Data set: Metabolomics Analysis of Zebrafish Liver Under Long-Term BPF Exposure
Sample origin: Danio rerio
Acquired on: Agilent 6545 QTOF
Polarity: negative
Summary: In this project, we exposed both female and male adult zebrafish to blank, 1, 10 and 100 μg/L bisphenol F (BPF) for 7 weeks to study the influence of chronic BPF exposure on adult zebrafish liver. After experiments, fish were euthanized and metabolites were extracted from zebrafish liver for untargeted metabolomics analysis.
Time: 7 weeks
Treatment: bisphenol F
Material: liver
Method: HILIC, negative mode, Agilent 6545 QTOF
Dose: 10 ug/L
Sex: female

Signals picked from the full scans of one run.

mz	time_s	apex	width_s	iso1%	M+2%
566.3	76	3.7e3	5	-	-
478.3	76	3.0e3	5	-	-
570.3	76	2.2e3	4	38	-
435.2	76	1.9e3	5	-	-
547.3	76	1.4e3	4	-	-
237.1	76	1.4e3	8	-	-
476.3	76	1.0e3	4	-	-
564.3	76	8.1e2	4	-	-
121.0	76	6.6e2	8	-	-
91.0	77	1.3e4	44	7	3
514.3	77	7.2e3	3	-	-
103.0	77	5.2e3	5	-	-
242.1	77	1.1e3	6	-	-
75.0	77	9.0e2	43	-	-
134.0	77	8.3e2	4	-	-
101.1	77	8.0e2	5	-	-
213.1	77	6.3e2	4	-	-
238.1	77	6.1e2	10	-	-
228.0	78	1.4e3	4	26	-
125.9	78	6.7e2	27	-	-
84.0	79	1.9e3	18	-	-
89.0	79	5.8e2	9	-	-
140.1	79	4.6e2	10	-	-
173.0	80	1.2e3	7	-	-
169.1	80	1.2e3	12	-	-
215.1	80	5.9e2	10	-	-
171.0	81	7.6e2	13	-	-
184.1	81	6.0e2	9	-	-
173.0	82	1.7e3	13	-	-
208.9	83	5.3e2	16	-	-
705.3	84	2.4e3	12	35	20
105.9	86	5.3e2	35	-	-
560.9	88	7.3e2	21	-	-
115.1	97	7.2e2	7	-	-
337.9	98	5.0e3	38	-	-
339.9	99	1.7e3	46	-	-
258.9	100	7.0e2	12	-	-
846.6	101	4.7e2	10	-	-
866.5	102	6.2e3	11	48	-
325.2	102	1.3e3	28	-	-
850.6	102	6.8e2	12	-	-
339.2	102	6.4e2	32	-	-
213.1	102	5.9e2	9	-	-
820.6	103	4.1e3	11	39	-
892.6	103	9.3e2	11	53	-
894.6	103	8.5e2	11	51	-
762.5	103	8.3e2	12	47	-
818.5	103	7.7e2	11	50	-
790.5	103	7.4e2	11	48	-
311.2	104	1.7e3	31	20	-
250.0	104	1.3e3	26	-	-
183.0	104	1.2e3	15	-	-
297.2	104	7.5e2	20	-	-
203.9	104	5.9e2	10	-	-
742.4	104	5.4e2	10	-	-
239.1	104	5.2e2	17	-	-
205.9	104	5.0e2	10	-	-
531.3	105	4.4e4	8	20	4
199.0	105	6.1e2	12	-	-
242.0	106	1.2e3	9	-	-
101.0	106	9.5e2	9	-	-
293.2	106	7.2e2	23	-	-
249.0	107	1.1e5	18	-	-
166.1	107	7.3e3	12	8	6
116.9	107	3.2e3	14	9	-
113.0	107	1.7e3	13	-	-
136.0	107	7.6e2	17	-	-
763.6	107	6.5e2	8	49	-
87.0	107	5.2e2	8	-	-
228.0	108	5.9e3	4	10	-
114.9	108	5.5e3	13	-	-
97.0	108	6.9e2	11	-	-
238.1	108	6.2e2	9	-	-
628.3	109	5.9e3	4	25	15
584.4	109	5.8e3	5	28	-
237.1	109	2.8e3	6	14	-
238.1	109	7.6e2	6	-	-
150.0	109	4.7e2	16	-	-
241.1	109	4.6e2	6	-	-
556.3	110	1.2e5	4	19	3
582.3	110	1.4e4	4	22	-
452.3	110	9.3e3	3	-	-
480.3	110	8.2e3	4	-	-
524.3	110	8.0e3	4	25	-
540.3	110	7.4e3	4	-	-
619.3	110	5.7e3	3	-	-
617.3	110	5.1e3	3	-	-
547.3	110	4.9e3	4	-	-
580.3	110	4.7e3	4	-	-
599.3	110	3.7e3	4	-	-
597.3	110	3.4e3	4	-	-
409.2	110	3.3e3	4	-	-
129.0	110	3.1e3	4	-	-
568.3	110	2.8e3	4	-	-
498.3	110	2.2e3	4	-	-
101.0	110	1.5e3	5	-	-
602.3	110	1.3e3	4	-	-
99.0	110	1.1e3	6	-	-
121.0	111	4.1e4	4	-	-
514.3	111	3.2e4	4	20	4
91.0	111	1.1e4	121	-	-
316.3	111	4.9e3	4	-	-
117.1	111	3.2e3	6	-	-
101.1	111	2.3e3	4	-	-
571.3	111	1.8e3	4	-	-
236.1	111	1.4e3	4	-	-
215.1	111	9.6e2	4	-	-
115.1	111	6.7e2	50	-	-
210.0	112	1.2e3	5	-	-
224.1	112	1.1e3	4	-	-
275.6	112	9.7e2	4	-	-
134.0	113	2.0e3	4	-	-
134.0	114	1.3e3	10	-	-
280.1	115	2.5e3	9	-	-
89.0	115	4.9e2	12	-	-
556.4	116	2.2e3	8	31	-
87.0	120	5.5e2	20	-	-
177.0	121	1.6e3	9	-	-
408.0	121	5.2e2	7	-	-
145.0	122	1.1e4	9	6	-
234.1	122	2.9e3	10	10	-
127.0	122	1.4e3	9	-	-
498.3	123	3.8e3	10	28	-
95.0	124	1.2e4	148	-	-
672.3	124	7.2e2	9	39	-
87.0	126	7.8e2	9	-	-
111.0	129	1.7e3	10	-	-
83.0	131	1.5e3	12	-	-
210.0	134	1.9e3	11	15	-
111.0	134	1.6e3	7	-	-
87.0	134	7.5e2	6	-	-
237.1	134	7.4e2	42	-	-
96.0	135	7.2e2	141	-	-
85.0	135	6.0e2	29	-	-
185.0	136	1.2e3	11	-	-
208.9	136	5.9e2	36	-	-
143.1	136	5.5e2	43	-	-
103.0	137	3.7e3	11	-	-
173.0	138	2.1e3	39	-	-
208.0	140	5.8e2	10	-	-
336.9	143	6.4e2	39	-	-
195.0	144	9.0e2	4	-	-
104.0	148	2.5e3	78	-	-
195.0	149	2.5e3	7	-	-
115.1	150	5.8e2	10	-	-
126.9	151	6.9e2	9	-	-
143.1	152	5.1e2	14	-	-
236.0	155	1.4e3	14	-	-
273.1	156	6.1e2	8	-	-
147.0	157	5.1e2	10	-	-
87.0	159	5.6e2	9	-	-
220.1	161	5.9e2	22	-	-
115.1	163	5.9e2	17	-	-
89.0	164	8.1e2	8	-	-
187.0	165	6.2e2	18	-	-
188.1	165	5.1e2	15	-	-
143.1	166	5.6e2	15	-	-
89.0	167	1.1e3	6	-	-
329.1	167	6.6e2	13	-	-
221.0	168	2.4e3	13	-	-
448.0	168	5.9e2	14	-	-
117.0	169	1.5e3	15	-	-
312.1	169	8.1e2	13	-	-
134.0	170	1.0e4	13	6	-
263.0	171	1.8e3	14	-	-
266.1	171	1.4e3	13	-	-
144.0	171	5.8e2	15	-	-
166.0	172	5.4e3	12	5	-
91.0	176	5.9e2	14	-	-
87.0	176	5.6e2	22	-	-
196.0	177	2.6e3	4	-	-
384.0	183	7.1e2	12	-	-
210.0	184	1.5e4	17	7	-
89.0	184	4.3e3	5	-	-
194.9	184	1.6e3	121	-	-
196.0	186	7.8e3	16	-	-
212.0	187	6.8e2	15	-	-
157.1	187	6.2e2	83	-	-
454.1	189	6.6e2	11	-	-
87.0	189	5.4e2	11	-	-
111.0	190	4.3e3	12	-	-
243.1	190	9.4e2	12	-	-
197.0	190	7.2e2	20	-	-
103.0	191	1.2e3	20	-	-
237.1	191	5.7e2	46	-	-
279.0	191	4.9e2	12	-	-
462.2	192	5.9e2	12	-	-
143.1	193	5.7e2	26	-	-
123.9	193	4.7e2	100	-	-
89.0	194	1.5e4	12	3	-
157.1	194	4.7e2	7	-	-
87.0	196	6.0e2	8	-	-
218.1	198	7.2e3	20	10	-
392.1	199	9.7e2	18	-	-
375.1	199	6.1e2	17	-	-
87.0	200	5.3e2	12	-	-
127.0	202	8.8e2	23	-	-
351.0	203	5.0e2	18	-	-
177.0	204	2.4e3	21	-	-
135.0	204	6.1e2	11	-	-
369.1	205	4.7e2	36	-	-
157.1	205	4.7e2	10	-	-
145.0	206	2.2e3	21	-	-
160.1	207	1.2e3	26	-	-
73.0	207	1.0e3	21	-	-
157.1	208	5.6e2	50	-	-
169.0	209	6.7e3	17	-	-
166.1	210	2.7e3	133	-	-
154.0	216	1.7e3	25	-	-
153.0	216	1.6e3	27	-	-
326.0	217	1.4e3	22	-	-
152.0	219	4.2e4	26	-	-
89.0	226	9.0e2	8	-	-
149.0	226	8.3e2	32	-	-
344.0	227	2.4e3	18	-	-
99.0	229	1.8e3	17	-	-
147.0	229	5.6e2	26	-	-
85.0	229	5.4e2	18	-	-
129.0	230	2.7e3	18	-	-
254.0	230	8.0e2	15	-	-
229.0	230	7.4e2	14	-	-
190.0	230	4.9e2	25	-	-
347.0	230	4.9e2	13	-	-
227.0	231	1.9e3	16	-	-
111.0	231	7.7e2	15	-	-
365.0	231	5.5e2	10	-	-
164.1	232	1.8e3	15	-	-
173.0	233	1.7e3	18	-	-
356.1	233	4.8e2	9	-	-
317.0	235	9.1e2	7	-	-
169.1	240	1.1e3	18	-	-
178.1	242	1.5e4	9	5	-
116.1	242	5.5e3	11	6	-
134.1	242	5.0e2	7	-	-
162.1	244	2.0e3	10	-	-
384.2	246	1.0e3	8	-	-
130.1	247	8.9e3	10	6	-
135.0	247	6.9e3	10	7	-
267.1	248	1.0e4	9	12	-
242.1	248	5.5e2	13	-	-
126.0	248	5.3e2	11	-	-
204.1	249	6.8e2	11	-	-
160.1	250	1.9e3	10	-	-
158.1	250	1.7e3	10	-	-
202.1	250	1.2e3	11	-	-
144.1	250	9.3e2	10	-	-
264.1	251	8.6e2	11	-	-
470.2	251	5.0e2	8	-	-
188.1	251	4.9e2	9	-	-
320.1	255	1.8e3	12	18	-
446.1	257	9.3e2	11	-	-
126.0	259	1.7e3	11	-	-
560.9	260	4.5e2	169	-	-
346.1	263	6.5e2	14	-	-
317.0	264	3.0e3	23	-	-
126.0	265	1.8e3	10	-	-
299.0	267	4.5e3	19	14	14
376.9	267	6.4e2	16	-	-
315.0	267	6.2e2	17	-	-
343.1	268	1.6e3	7	23	-
91.0	269	2.3e3	22	-	-
277.0	269	5.8e2	9	-	-
128.0	271	1.4e4	6	6	-
448.1	271	8.2e2	5	-	-
196.1	271	4.9e2	6	-	-
125.0	272	1.2e5	23	2	2
315.0	273	4.9e3	5	12	-
80.0	273	2.3e3	23	-	-
144.0	273	8.3e2	6	-	-
336.1	273	4.6e2	17	-	-
189.0	274	1.3e4	7	8	-
146.0	274	2.0e3	7	-	-
138.0	274	5.3e2	6	-	-
179.1	275	3.6e3	7	-	-
129.0	275	1.0e3	9	-	-
187.1	275	8.9e2	7	-	-
150.0	275	5.6e2	5	-	-
148.0	276	1.2e3	7	-	-
151.0	276	6.3e2	9	-	-
203.1	277	1.8e3	9	-	-
91.0	278	3.9e3	75	-	-
272.9	280	4.2e3	11	8	-
140.9	280	1.7e3	8	-	-
332.9	280	5.3e2	9	-	-
80.9	281	1.1e4	8	-	-
78.9	281	9.8e3	8	-	-
270.9	281	4.7e3	10	8	-
254.9	281	3.5e3	9	10	-
252.9	281	3.3e3	9	11	-
142.9	281	1.4e3	8	-	-
282.0	281	5.2e2	4	-	-
330.9	282	4.6e2	8	-	-
202.1	283	5.1e3	10	10	-
171.0	286	7.6e2	21	-	-
211.0	287	2.5e3	4	-	-
155.0	287	9.4e2	6	-	-
116.9	287	8.5e2	11	-	-
168.0	287	7.3e2	6	-	-
173.0	288	2.6e3	7	11	-
153.0	288	1.2e3	5	-	-
209.0	288	5.9e2	18	-	-
155.0	288	5.3e2	8	-	-
345.0	288	4.5e2	4	-	-
146.1	289	9.7e2	6	-	-
171.0	289	8.7e2	6	-	-
88.0	289	6.1e2	9	-	-
236.1	290	5.7e2	6	-	-
105.0	290	4.6e2	7	-	-
171.1	291	1.4e3	9	-	-
123.9	291	6.6e2	21	-	-
125.9	292	5.7e2	22	-	-
286.9	293	6.7e2	12	-	-
208.9	294	4.9e3	14	11	-
116.1	295	3.9e3	8	-	-
173.1	295	1.3e3	7	-	-
312.9	295	4.9e2	7	-	-
227.0	296	1.1e4	13	6	-
132.9	296	9.2e2	8	-	-
175.1	296	7.8e2	8	-	-
245.1	296	5.5e2	5	-	-
180.0	296	5.3e2	7	-	-
97.0	297	2.0e4	8	-	-
99.0	297	6.5e3	8	-	-
229.0	297	3.4e3	13	-	-
197.8	297	1.4e3	8	-	-
212.1	297	1.3e3	8	-	-
195.8	297	1.2e3	8	-	-
246.1	297	1.1e3	10	-	-
134.9	297	8.9e2	8	-	-
212.0	297	7.5e2	7	-	-
199.8	297	7.1e2	7	-	-
226.0	297	6.4e2	13	-	-
131.0	297	6.1e2	14	-	-
134.9	298	1.2e3	9	-	-
113.0	298	6.7e2	44	-	-
133.0	298	5.9e2	19	-	-
114.1	299	4.7e3	9	-	-
179.1	299	2.0e3	10	-	-
149.0	299	1.3e3	8	-	-
111.0	299	5.4e2	48	-	-
318.1	300	5.4e2	5	-	-
282.1	302	1.6e3	9	-	-
346.9	302	6.7e2	16	-	-
215.0	302	6.3e2	21	-	-
348.9	302	5.0e2	17	-	-
135.0	304	5.1e3	9	-	-
138.0	305	3.1e3	10	-	-
191.0	306	3.3e3	61	-	-
312.0	307	6.2e2	8	-	-
220.1	308	6.3e2	10	-	-
173.0	309	7.3e3	30	-	-
129.0	309	2.1e3	26	-	-
310.1	311	1.5e3	8	22	-
132.0	311	1.1e3	8	-	-
154.9	311	7.5e2	24	-	-
194.9	312	1.5e3	31	-	-
232.9	313	4.9e2	20	-	-
95.0	314	1.2e4	108	-	-
250.1	315	4.8e2	8	-	-
173.0	316	3.8e3	25	-	-
77.0	316	7.7e2	85	-	-
116.9	317	1.1e3	54	-	-
184.1	317	5.4e2	76	-	-
339.9	318	5.9e2	95	-	-
291.2	318	4.9e2	8	-	-
165.0	319	6.3e3	8	-	-
337.9	319	1.4e3	95	-	-
180.1	320	1.5e3	8	-	-
280.1	322	2.7e3	9	12	-
187.1	323	5.5e2	7	-	-
145.0	324	5.7e2	14	-	-
135.0	325	3.7e4	8	3	-
327.1	325	2.2e3	8	-	-
309.0	325	1.8e3	9	-	-
191.1	325	7.8e2	8	-	-
335.0	325	6.3e2	8	-	-
236.1	325	4.9e2	7	-	-
239.0	326	7.4e2	9	-	-
127.1	328	1.1e3	7	-	-
115.1	328	4.7e2	25	-	-
167.0	329	3.6e3	7	21	-
185.0	329	6.9e2	8	-	-
154.0	330	8.2e2	12	-	-
102.1	331	1.4e3	10	-	-
377.0	332	5.5e2	6	-	-
395.1	333	4.3e3	15	16	-
385.0	334	5.6e2	14	-	-
403.0	335	1.8e3	12	21	-
407.1	335	1.7e3	8	-	-
429.1	335	7.6e2	7	-	-
185.0	335	6.0e2	13	-	-
402.0	335	4.8e2	11	-	-
203.1	336	3.4e5	12	5	1
415.1	336	1.8e4	7	14	3
414.1	336	4.0e3	7	-	-
99.0	336	3.8e3	13	-	-
171.0	336	2.0e3	12	-	-
174.0	336	1.4e3	9	-	-
307.0	336	8.1e2	11	-	-
85.0	337	5.3e2	11	-	-
